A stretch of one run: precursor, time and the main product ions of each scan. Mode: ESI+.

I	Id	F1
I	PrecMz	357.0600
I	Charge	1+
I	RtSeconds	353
         M/Z      rel_int
     134.979           31
     242.191           34
     266.978          253
     267.976          317
     268.961          999
     270.923           28
     285.068           43
     286.013           61
     287.062          106
     311.195           24
     321.144           21
     339.117          149
     340.100           77
     341.063           90
END

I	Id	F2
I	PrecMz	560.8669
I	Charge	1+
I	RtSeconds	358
         M/Z      rel_int
     158.903          999
     424.960          115
     447.114          300
     449.061           71
     466.842          161
     469.315           68
     490.301           61
     501.132          112
     515.296           98
     516.300           84
     517.463          109
     520.019           79
     525.144          118
     530.278           82
     531.281          326
     533.042          106
     537.572           65
     542.272          206
     543.247          956
     544.058          251
     551.652          151
     552.613           78
END

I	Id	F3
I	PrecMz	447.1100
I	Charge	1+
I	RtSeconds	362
         M/Z      rel_int
     119.103           25
     159.003           21
     174.904           26
     333.076           45
     343.061           34
     352.927           32
     401.066           29
     405.832          102
     417.216           61
     429.070          186
     430.056           87
     431.085          999
     437.944           29
     438.917           38
END

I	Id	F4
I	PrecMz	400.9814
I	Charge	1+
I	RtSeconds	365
         M/Z      rel_int
     283.246           64
     299.233          125
     300.108          254
     301.194          189
     306.984           78
     311.312          105
     327.256           72
     328.290          102
     329.153           80
     341.080          179
     355.189          123
     359.925          148
     361.045           79
     365.161           99
     371.137          291
     373.213          141
     382.328          238
     383.234          999
     384.114          399
     385.949          266
     391.744           81
     392.730          149
END

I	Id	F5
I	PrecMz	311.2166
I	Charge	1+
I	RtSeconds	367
         M/Z      rel_int
     133.071           55
     147.057           34
     165.107           22
     177.075           37
     191.161           47
     195.105           58
     197.106          150
     209.212           31
     233.147           30
     235.174           30
     241.088          999
     247.101           23
     251.173           54
     253.163           38
     265.216           71
     267.085           24
     275.187           22
     281.260           39
     283.146           39
     293.124          411
     294.135          158
     301.838           23
END

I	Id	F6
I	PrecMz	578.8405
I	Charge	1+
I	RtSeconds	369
         M/Z      rel_int
     158.891          788
     437.387           91
     442.969           72
     455.381          127
     465.017          342
     484.872          186
     514.025           75
     516.489           98
     532.453           91
     534.317           74
     535.233          206
     538.048          110
     543.278          187
     548.559          112
     549.318          254
     560.370          518
     561.219          999
     561.987          693
     563.143          237
     569.475          276
     570.261          176
     570.913          161
END

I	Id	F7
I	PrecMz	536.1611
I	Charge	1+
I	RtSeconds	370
         M/Z      rel_int
     149.044          431
     167.054          147
     221.083          105
     223.062           89
     225.041           35
     239.093           58
     281.049          629
     283.026           22
     299.059          999
     324.884           27
     326.962           39
     341.015           75
     344.973          246
     359.026          150
     395.853           50
     415.033          359
     418.872           26
     520.914           61
END

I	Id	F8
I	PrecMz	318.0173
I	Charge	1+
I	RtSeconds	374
         M/Z      rel_int
     151.071           58
     157.133           33
     195.174           25
     213.217           29
     221.139           22
     255.181           25
     256.137           26
     270.154           32
     273.153           25
     274.037           24
     277.103           61
     283.111           21
     289.179           26
     300.179          999
     301.153          180
     308.910           23
END

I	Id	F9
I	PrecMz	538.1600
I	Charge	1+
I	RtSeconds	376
         M/Z      rel_int
     149.043          758
     151.040          174
     167.054          211
     281.049          525
     282.049          255
     283.046          610
     299.059          844
     300.059          442
     301.056          999
     344.972          118
     346.971          315
     360.873          135
     361.022          179
     378.883          480
     416.034          131
     417.031          582
     460.946          339
     472.867          161
     478.954           94
     520.019          151
     521.913          248
     522.911          180
END

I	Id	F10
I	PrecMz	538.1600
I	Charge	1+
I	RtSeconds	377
         M/Z      rel_int
     281.070           73
     282.015           41
     283.012          101
     353.309           20
     424.076           20
     477.861          177
     495.855           36
     496.815          293
     497.810          126
     505.083          311
     514.852           52
     515.951           22
     519.527           37
     520.180          182
     521.111          999
     521.898           50
END

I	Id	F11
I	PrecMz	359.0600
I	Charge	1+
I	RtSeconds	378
         M/Z      rel_int
      91.057          162
      92.057           40
      93.054           99
     108.043           34
     136.038           66
     151.071           32
     224.069           32
     238.048          280
     268.993           49
     269.995           33
     270.972           52
     271.976           26
     272.971           48
     286.008          146
     287.004          727
     288.005          593
     289.001          765
     298.879           24
     300.874           80
     342.035           26
     343.032           38
     359.062          999
END

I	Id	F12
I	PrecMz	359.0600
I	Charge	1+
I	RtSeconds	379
         M/Z      rel_int
     213.091           90
     221.120          170
     224.048          104
     238.065          287
     257.071          106
     259.078          122
     265.071          105
     268.960          425
     269.947          263
     271.030          879
     287.076           97
     289.083          101
     303.003           78
     313.031          130
     315.149          121
     323.173           78
     327.105          116
     329.129           93
     341.042          999
     342.074          282
     343.008          161
     349.945          122
END

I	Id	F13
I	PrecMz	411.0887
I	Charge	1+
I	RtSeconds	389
         M/Z      rel_int
     237.092           54
     253.090           66
     265.225           75
     267.101           60
     292.855           51
     295.177           83
     296.972          514
     316.979          112
     351.152           79
     365.200           79
     366.961          128
     369.110          147
     369.979          364
     375.138          140
     379.234           80
     381.220          112
     383.161           84
     388.305          104
     393.138          999
     393.956          375
     401.989          136
     402.710           78
END

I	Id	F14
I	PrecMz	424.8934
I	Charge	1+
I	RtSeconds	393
         M/Z      rel_int
     158.957          999
     310.102           29
     311.030           97
     327.222           28
     330.909           56
     349.174           27
     350.276           30
     353.130           23
     365.166           54
     379.140           47
     380.241           28
     381.146           55
     383.240           24
     384.042           72
     388.281           33
     389.245           72
     395.166           30
     397.182           24
     406.159          365
     407.145          607
     408.265           77
     416.497           35
END

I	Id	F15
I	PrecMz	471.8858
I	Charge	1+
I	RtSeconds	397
         M/Z      rel_int
     184.066           39
     269.912           30
     336.988          125
     337.988           82
     357.100          402
     358.042          999
     377.810          319
     396.009           91
     411.249           99
     412.332           32
     427.097           38
     428.178           79
     435.459           62
     440.323           37
     441.213          279
     442.322           96
     449.134           35
     453.262          371
     454.189          498
     455.031          377
     462.687          109
     463.662           42
END

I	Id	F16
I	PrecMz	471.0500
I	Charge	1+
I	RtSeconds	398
         M/Z      rel_int
     336.943          114
     357.031          999
     377.845           26
     411.225           22
     427.023           24
     441.197           90
     452.522           24
     453.217          115
     454.116           56
     454.860           27
END

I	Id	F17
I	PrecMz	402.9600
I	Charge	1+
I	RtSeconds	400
         M/Z      rel_int
     195.167           83
     249.177          104
     283.222          208
     284.347           51
     288.984          119
     290.936           85
     297.190           60
     308.979          199
     327.000          117
     343.141          105
     357.152          127
     359.129          107
     361.268           71
     362.075          115
     366.250           61
     367.371          114
     384.215          130
     385.192          999
     386.195          418
     386.954          117
     388.012          247
     394.352          117
END

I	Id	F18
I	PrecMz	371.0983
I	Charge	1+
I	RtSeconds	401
         M/Z      rel_int
      91.057          138
     149.044           30
     266.996           55
     268.976           83
     281.048           30
     285.007          999
     299.059           48
     339.036           23
     355.067          370
END

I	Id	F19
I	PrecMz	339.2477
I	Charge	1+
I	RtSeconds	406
         M/Z      rel_int
     165.073          115
     205.113           43
     209.063           62
     211.067          481
     219.123           36
     223.129           46
     225.084          172
     233.103           78
     251.169           51
     253.103           39
     263.065           34
     265.217           43
     269.147          999
     279.223          181
     293.161          118
     297.086           41
     303.319          106
     304.349           72
     311.099           57
     321.153          776
     322.198          215
     323.070           48
END

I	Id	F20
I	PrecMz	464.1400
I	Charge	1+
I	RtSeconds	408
         M/Z      rel_int
     350.003           59
     369.942           67
     404.164           50
     405.103           20
     411.225           31
     420.184           32
     422.851          131
     428.289           28
     429.260           79
     434.470           24
     436.100           20
     442.146           23
     446.092          564
     447.114          999
     447.962           46
     454.841           66
     455.858           24
     458.128           20
END

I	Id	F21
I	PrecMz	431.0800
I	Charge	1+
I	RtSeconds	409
         M/Z      rel_int
     158.919          249
     208.926          117
     210.934           40
     311.317          114
     317.080           70
     318.902          480
     320.886          999
     321.900           41
     336.992           40
     341.008          107
     342.015          163
     342.993          827
     360.935           66
     371.115           59
     385.239           45
     395.180           49
     401.184          432
     412.247           92
     413.187          799
     414.109          175
     415.253           43
     422.444           67
END

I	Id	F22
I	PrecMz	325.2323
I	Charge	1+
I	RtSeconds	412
         M/Z      rel_int
     151.050           22
     165.061           66
     209.098           77
     211.121          358
     233.134           26
     255.112          999
     255.790           43
     279.158           55
     307.125          103
     308.150           33
END

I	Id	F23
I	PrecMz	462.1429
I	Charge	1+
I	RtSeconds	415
         M/Z      rel_int
     347.957           38
     367.915           54
     385.933           23
     402.181           34
     414.290           22
     416.180           23
     418.240           33
     420.833           64
     426.494           42
     427.264          170
     432.338           62
     444.139          409
     445.084          999
     445.967           21
     453.096           76
     453.757           21
END

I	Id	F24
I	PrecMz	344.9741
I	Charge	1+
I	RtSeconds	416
         M/Z      rel_int
     155.043           29
     240.139           24
     250.853           32
     273.128           22
     275.143           25
     283.235           26
     285.159           91
     289.191           22
     298.230           23
     299.140           68
     300.212           28
     301.240           43
     303.186           30
     303.994           20
     309.175           51
     313.195           28
     315.091           31
     317.235           24
     326.139          230
     327.120          999
     328.130          266
     328.968           83
END

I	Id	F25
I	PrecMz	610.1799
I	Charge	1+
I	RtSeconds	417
         M/Z      rel_int
      91.057           36
     149.044          141
     167.054           42
     221.083          244
     225.041           37
     239.093          148
     281.049          125
     285.007          362
     299.059          219
     344.973           63
     355.067          999
     400.982           87
     415.033           66
     418.992           74
     425.321           33
END

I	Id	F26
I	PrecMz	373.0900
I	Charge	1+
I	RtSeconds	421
         M/Z      rel_int
      91.057          181
      93.054           40
     111.043           81
     149.042           20
     169.084           26
     187.095          242
     227.128           22
     268.994           46
     270.973           79
     283.044           23
     285.007          241
     286.007          141
     287.004          999
     301.056           43
     337.232           43
     341.039           21
     357.065          551
END

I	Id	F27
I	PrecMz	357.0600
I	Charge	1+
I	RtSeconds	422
         M/Z      rel_int
      91.057          220
      92.056           21
      93.054           49
     268.994           47
     270.973           72
     285.007          277
     286.007          204
     287.004          999
     341.034           24
     357.064          250
END

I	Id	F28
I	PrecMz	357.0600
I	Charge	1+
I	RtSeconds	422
         M/Z      rel_int
     135.002           36
     207.061           25
     243.089           25
     257.082           71
     266.997          234
     267.999          197
     268.991          999
     269.787           29
     270.921           43
     284.982           41
     286.165           34
     287.083          114
     297.213           24
     311.233           34
     313.252           27
     327.122           35
     329.202           40
     338.304           37
     339.201          365
     340.229           32
     341.102          111
     348.777           22
END

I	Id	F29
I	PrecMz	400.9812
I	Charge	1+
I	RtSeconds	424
         M/Z      rel_int
     269.086           58
     283.218           61
     285.172          107
     287.164          127
     299.150          122
     300.174          122
     301.130           76
     341.167           56
     354.182          102
     355.227          217
     357.290           79
     359.147           58
     360.039          106
     365.190          164
     371.203          300
     373.225           79
     382.343          133
     383.195          999
     384.091          266
     385.998          161
     391.742           88
     392.700          119
END

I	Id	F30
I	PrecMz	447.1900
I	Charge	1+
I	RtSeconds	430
         M/Z      rel_int
     119.005          253
     120.013          109
     121.069           34
     174.908           41
     296.048           39
     297.083           49
     329.109           27
     333.094           35
     343.017           48
     353.079           27
     401.248           35
     403.187           26
     405.889           32
     411.120           58
     417.190           90
     428.280           44
     429.164          496
     430.150          155
     431.072          999
     437.993           50
     438.690           31
     447.186           58
END

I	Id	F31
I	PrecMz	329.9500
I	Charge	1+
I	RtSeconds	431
         M/Z      rel_int
     163.013           58
     211.133           54
     215.117           45
     227.082           42
     229.163           57
     253.151           72
     254.072          112
     257.192           43
     269.203           56
     270.102           65
     273.139           55
     283.148           65
     284.191           80
     286.139           60
     288.839          261
     293.152           55
     295.227           57
     299.072           46
     311.212          886
     312.140          999
     313.107          662
     320.985           40
END

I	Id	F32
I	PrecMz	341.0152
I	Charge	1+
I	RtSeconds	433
         M/Z      rel_int
     171.221           40
     211.101           54
     247.069           42
     251.109           40
     253.138           44
     267.015           76
     269.147           61
     270.100           93
     271.144          109
     281.124           94
     285.099           44
     295.131          112
     296.123           44
     297.092           83
     305.098           88
     313.163           77
     322.184          149
     323.137          999
     324.077          242
     325.027          133
     325.986          110
     331.348           54
END

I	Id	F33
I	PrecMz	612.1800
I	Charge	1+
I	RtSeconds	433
         M/Z      rel_int
      91.057           72
     149.043          154
     158.963           53
     221.082          292
     222.084           68
     223.078          110
     239.093          134
     241.088           81
     285.007          305
     286.007           97
     287.003          229
     299.059          238
     301.056           92
     346.970           53
     355.067          531
     356.068          310
     357.064          999
     402.978           97
     417.026           90
     420.989           73
     534.968           86
     595.930          106
END

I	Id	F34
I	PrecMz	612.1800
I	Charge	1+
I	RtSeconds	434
         M/Z      rel_int
     221.142           36
     267.013           38
     281.153           30
     283.091           36
     355.068          509
     356.087          358
     357.047          999
     373.112           75
     427.325           31
     498.130           79
     499.263           51
     566.231           31
     568.344           37
     570.924           89
     577.368           46
     579.183           85
     594.134          384
     595.084          352
     595.982           75
     600.915          100
     602.290           35
     603.367           37
END

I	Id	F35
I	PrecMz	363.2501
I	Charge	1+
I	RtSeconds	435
         M/Z      rel_int
     149.022           89
     151.071           93
     185.039           48
     201.035           72
     233.153           31
     247.128           37
     249.028           29
     251.044          751
     265.174           70
     267.038          107
     269.031           64
     269.081           51
     285.047          163
     287.042           68
     293.171           91
     307.107          552
     326.964          120
     344.973          999
     345.072           32
     345.107           64
     345.140           69
     346.970           46
END

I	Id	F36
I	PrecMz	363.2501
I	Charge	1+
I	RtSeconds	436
         M/Z      rel_int
      99.112           81
     148.943          123
     247.033          277
     249.102           32
     250.997           83
     265.144          110
     268.984          183
     293.164           60
     303.192           56
     307.072          495
     307.997           53
     317.221          114
     319.165           31
     327.045          400
     328.026           78
     328.966           61
     331.186           53
     333.017           67
     335.184           68
     345.067          999
     346.053          324
     347.033           45
END

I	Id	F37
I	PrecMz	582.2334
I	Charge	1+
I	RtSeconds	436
         M/Z      rel_int
     120.046          617
     121.151           51
     127.064           46
     133.064           64
     138.057          999
     158.963          233
     167.053           41
     168.173           43
     184.070           86
     189.193           53
     254.198           52
     282.991           43
     285.959           78
     294.073           50
END

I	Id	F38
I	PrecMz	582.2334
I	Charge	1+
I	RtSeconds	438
         M/Z      rel_int
     120.065           33
     137.978          241
     397.457           48
     447.010           44
     467.276           35
     468.175          107
     469.170           61
     481.244           39
     489.074           38
     506.226           36
     511.044           36
     522.179           34
     538.338           71
     546.203           49
     547.303          100
     552.093          214
     554.261           36
     564.220          999
     565.196          355
     572.988           89
     573.977           56
     576.349           48
END

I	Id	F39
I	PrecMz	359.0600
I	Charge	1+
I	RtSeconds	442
         M/Z      rel_int
     116.033           29
     127.041           28
     221.138          104
     224.094           51
     233.162           27
     238.015          113
     251.086          100
     267.039           45
     269.055          117
     270.073           75
     270.970          176
     277.029          999
     289.090           27
     313.113           76
     317.088           26
     323.131           54
     327.116           32
     331.219           32
     341.111          572
     342.170           81
     343.074           31
     349.861           25
END

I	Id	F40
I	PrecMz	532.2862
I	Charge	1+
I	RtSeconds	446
         M/Z      rel_int
     418.033          170
     445.212          399
     471.413          101
     472.312          157
     473.256          112
     484.260          137
     486.217           97
     488.365          138
     491.052          151
     491.963          124
     496.477          115
     497.261          326
     501.313          229
     502.344          619
     504.175          304
     509.552          100
     513.496          152
     514.300          999
     515.241          897
     516.153          162
     523.102          443
     523.935          196
END

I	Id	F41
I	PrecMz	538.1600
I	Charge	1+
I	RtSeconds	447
         M/Z      rel_int
     281.032           77
     282.111           32
     283.007           59
     353.341           29
     433.310           22
     477.921           28
     496.870           64
     503.236           25
     504.343           22
     505.093          355
     519.449           80
     520.176          317
     521.138          999
     522.091           46
     522.887           26
     528.550           26
     529.546           45
END

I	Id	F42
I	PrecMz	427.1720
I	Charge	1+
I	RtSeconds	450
         M/Z      rel_int
     119.020          150
     129.028           75
     130.985          305
     133.012          169
     147.101          131
     148.991          125
     237.160          126
     263.065          466
     277.127          141
     279.118          126
     281.093          332
     293.083          162
     312.142           70
     313.091           75
     321.134          106
     333.083          255
     337.208          195
     338.229          134
     383.163          101
     409.167          999
     410.148          116
     418.239           68
END

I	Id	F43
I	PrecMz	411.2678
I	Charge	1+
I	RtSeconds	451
         M/Z      rel_int
     133.026           97
     185.083          118
     261.051           93
     263.160           65
     265.080          200
     267.200           75
     271.201           65
     307.307           55
     341.066           62
     351.249          104
     365.220          819
     367.233          128
     369.196          115
     370.027           58
     375.208          108
     376.371           60
     381.254           53
     383.260          111
     393.220          999
     394.207          276
     402.099          107
     402.813           88
END

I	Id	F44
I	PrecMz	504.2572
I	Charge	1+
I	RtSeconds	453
         M/Z      rel_int
     119.141           39
     132.996           46
     281.123           45
     282.000           70
     311.002           29
     416.070           27
     427.193          124
     431.174           38
     444.252           84
     445.189          999
     458.372           52
     460.236           85
     461.196           30
     462.739           86
     469.307           90
     474.379           30
     486.124          442
     487.167          431
     489.044           28
     495.090           90
     495.739           57
     496.345           32
END

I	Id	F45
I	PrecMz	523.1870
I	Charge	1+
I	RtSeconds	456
         M/Z      rel_int
     409.049           40
     425.083           32
     429.080           48
     438.171           67
     443.100          198
     461.308           24
     463.217           39
     464.055           23
     467.216          175
     477.002           33
     477.938           25
     479.356           42
     481.804           65
     487.143           61
     488.140          238
     493.329           40
     495.234           28
     505.123          688
     506.158          999
     507.208           27
     514.109           99
     514.930           35
END

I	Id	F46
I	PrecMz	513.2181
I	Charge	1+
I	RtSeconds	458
         M/Z      rel_int
     383.248           49
     399.063          232
     413.367          106
     419.202           95
     431.107           98
     433.358           50
     443.223          185
     445.228          264
     453.333          207
     469.229          145
     471.840          658
     477.324           96
     478.287           86
     483.248          758
     489.801           72
     494.436          184
     495.265          999
     496.074          754
     496.963          109
     502.124           70
     504.018          207
     504.999          202
END

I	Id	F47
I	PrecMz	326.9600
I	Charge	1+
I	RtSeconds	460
         M/Z      rel_int
     133.022           76
     174.920           44
     211.094           40
     212.210           41
     233.039           76
     239.162           33
     251.019          693
     253.183           58
     255.126           54
     256.127           96
     257.059           44
     267.161           49
     269.139          109
     271.087           47
     281.120          202
     283.149           52
     291.090           38
     296.950           40
     299.122           36
     308.193          104
     309.136          999
     310.166           46
END

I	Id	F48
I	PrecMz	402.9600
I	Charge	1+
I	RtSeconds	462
         M/Z      rel_int
     283.230          260
     284.331           61
     309.134          122
     313.137           38
     329.151           51
     341.181           53
     343.148           51
     347.208           72
     357.139          134
     359.263           98
     367.198          115
     368.231           42
     371.269           62
     373.239           65
     375.248           66
     384.193          157
     385.169          999
     386.068          250
     386.937          114
     388.025          227
     393.999           66
     394.885           39
END

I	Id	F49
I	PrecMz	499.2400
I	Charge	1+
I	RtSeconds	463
         M/Z      rel_int
     191.067           94
     384.902          101
     395.244           45
     405.151           51
     413.153           83
     429.316           49
     431.195          974
     439.137           73
     453.286           53
     455.198          106
     457.993           97
     463.200           69
     464.187          121
     467.433           69
     469.232          129
     471.368           45
     480.468          102
     481.222          999
     482.182          264
     490.050           59
     490.692           73
     491.318           39
END

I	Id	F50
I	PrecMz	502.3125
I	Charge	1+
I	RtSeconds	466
         M/Z      rel_int
     361.242          195
     367.966           91
     413.040           64
     415.142           84
     441.323           59
     442.211          105
     443.262          150
     445.217           61
     456.222           73
     458.239           73
     459.222          113
     460.985          130
     466.481           63
     467.274          109
     472.279          197
     479.134           63
     480.190           56
     484.258          999
     485.195          801
     486.275           84
     493.071           76
     493.985           74
END

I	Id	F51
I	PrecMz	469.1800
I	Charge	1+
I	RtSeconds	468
         M/Z      rel_int
     260.232           92
     285.149           59
     335.094           68
     355.031          772
     369.246          100
     379.291           60
     395.242           57
     397.302           94
     399.202           55
     407.387           60
     409.199           76
     423.252          120
     425.276          223
     433.301           62
     434.321           65
     437.329           94
     439.241          279
     441.268           58
     451.175          999
     452.170          555
     460.254          147
     461.133           62
END

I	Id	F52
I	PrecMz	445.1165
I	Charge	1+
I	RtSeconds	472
         M/Z      rel_int
     119.021          236
     237.150           20
     279.093           52
     281.103           22
     295.048           28
     325.024           28
     340.984           44
     409.150           37
     426.237           23
     427.166          320
     428.221           38
     429.060          999
END

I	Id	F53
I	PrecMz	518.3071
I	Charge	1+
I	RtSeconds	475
         M/Z      rel_int
     377.319          195
     424.225          101
     431.201          297
     442.204          429
     445.246          110
     455.379           91
     458.284           87
     459.261           83
     472.247          119
     474.343           95
     476.977          128
     477.949          112
     482.248          113
     483.353          504
     487.562           71
     488.416          215
     489.401          100
     491.371           71
     500.179          999
     501.229          990
     509.191          144
     509.947          208
END

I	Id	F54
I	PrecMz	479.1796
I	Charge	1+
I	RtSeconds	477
         M/Z      rel_int
     118.999          837
     199.062           47
     251.098          579
     277.090           45
     279.083          470
     311.099           39
     343.119          132
     361.103          475
     365.143           55
     397.198          498
     419.178           81
     433.175           41
     437.481           39
     443.237           41
     444.233           40
     449.223          134
     451.179           43
     461.122          999
     462.086          310
     463.026           39
     469.971           38
     479.180           81
END

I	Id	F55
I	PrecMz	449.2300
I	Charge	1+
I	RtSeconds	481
         M/Z      rel_int
     221.167           32
     239.166           24
     279.194           25
     315.048          146
     347.201           29
     369.379           34
     389.127          147
     393.139          218
     401.174           30
     403.155           64
     405.225           49
     406.254           28
     407.942           24
     414.262           44
     417.123           32
     419.255          113
     421.184           46
     431.126          458
     432.184          999
     433.090          192
     440.088          103
     440.911           64
END

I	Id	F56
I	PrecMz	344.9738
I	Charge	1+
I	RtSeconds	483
         M/Z      rel_int
     185.154           28
     212.998           50
     240.957          145
     242.043           75
     261.155           28
     271.185           28
     281.142           25
     283.163           35
     285.110           98
     289.142           25
     299.150           85
     301.211           33
     303.149           35
     309.169           63
     310.197           38
     313.209           49
     314.988           36
     317.208           74
     326.178          187
     327.147          999
     328.122          243
     329.087           72
END

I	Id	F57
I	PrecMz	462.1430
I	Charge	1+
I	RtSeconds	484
         M/Z      rel_int
     328.095           27
     379.925          200
     416.249           29
     418.328           25
     426.247           24
     427.124           62
     431.232           98
     432.284           27
     444.176          341
     445.130          999
     453.225           63
END

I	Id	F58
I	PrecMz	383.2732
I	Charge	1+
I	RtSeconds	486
         M/Z      rel_int
     165.092          278
     209.044          239
     247.159          107
     269.179          999
     291.170           21
     313.161          487
     337.224           56
     365.207           50
END

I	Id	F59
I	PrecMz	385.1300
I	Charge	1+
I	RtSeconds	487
         M/Z      rel_int
     165.075           40
     166.052           24
     209.069           26
     210.074           30
     220.962          106
     269.171           74
     270.166          146
     271.115           22
     303.038          999
     313.194           24
     314.196           75
     367.195           50
END

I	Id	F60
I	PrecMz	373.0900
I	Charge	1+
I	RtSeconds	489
         M/Z      rel_int
      91.057          166
      93.101           26
     138.119           22
     187.096           33
     210.929           26
     268.995           47
     270.973           58
     283.046           30
     285.008          263
     286.008          142
     287.005          999
     301.057           36
     356.676           24
     357.065          490
END

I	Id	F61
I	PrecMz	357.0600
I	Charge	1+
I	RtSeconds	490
         M/Z      rel_int
      91.057          220
      92.056           25
      93.053           45
     108.043           27
     266.996           24
     267.997           21
     268.993           61
     270.973           78
     285.007          314
     286.007          287
     287.004          999
     341.036           21
     357.064          243
END

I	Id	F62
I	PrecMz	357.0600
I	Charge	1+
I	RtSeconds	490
         M/Z      rel_int
     267.022          249
     267.993          251
     268.981          999
     271.041           34
     285.015           24
     285.991           31
     287.031          125
     311.168           34
     327.188           22
     338.244           21
     339.143          224
     340.083           37
     341.016           91
END

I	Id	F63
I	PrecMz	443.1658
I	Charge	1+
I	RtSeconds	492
         M/Z      rel_int
     105.069           24
     111.043           30
     119.085          493
     121.027           87
     133.064          999
     147.043          159
     149.058           31
     158.963           67
     163.037           80
     172.132           24
     233.149           40
     245.148           32
     383.213          184
     413.223           61
     425.098           81
END

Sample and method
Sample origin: Homo sapiens
MS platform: LTQ Orbitrap Velos
Preparation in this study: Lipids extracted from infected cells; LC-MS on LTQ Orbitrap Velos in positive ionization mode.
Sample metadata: strain: 2B4; dose: MOI 5; treatment: mock infection; material: cells; time: 24 h post-infection; method: lipidomics, positive ionization, LTQ Orbitrap Velos
Title: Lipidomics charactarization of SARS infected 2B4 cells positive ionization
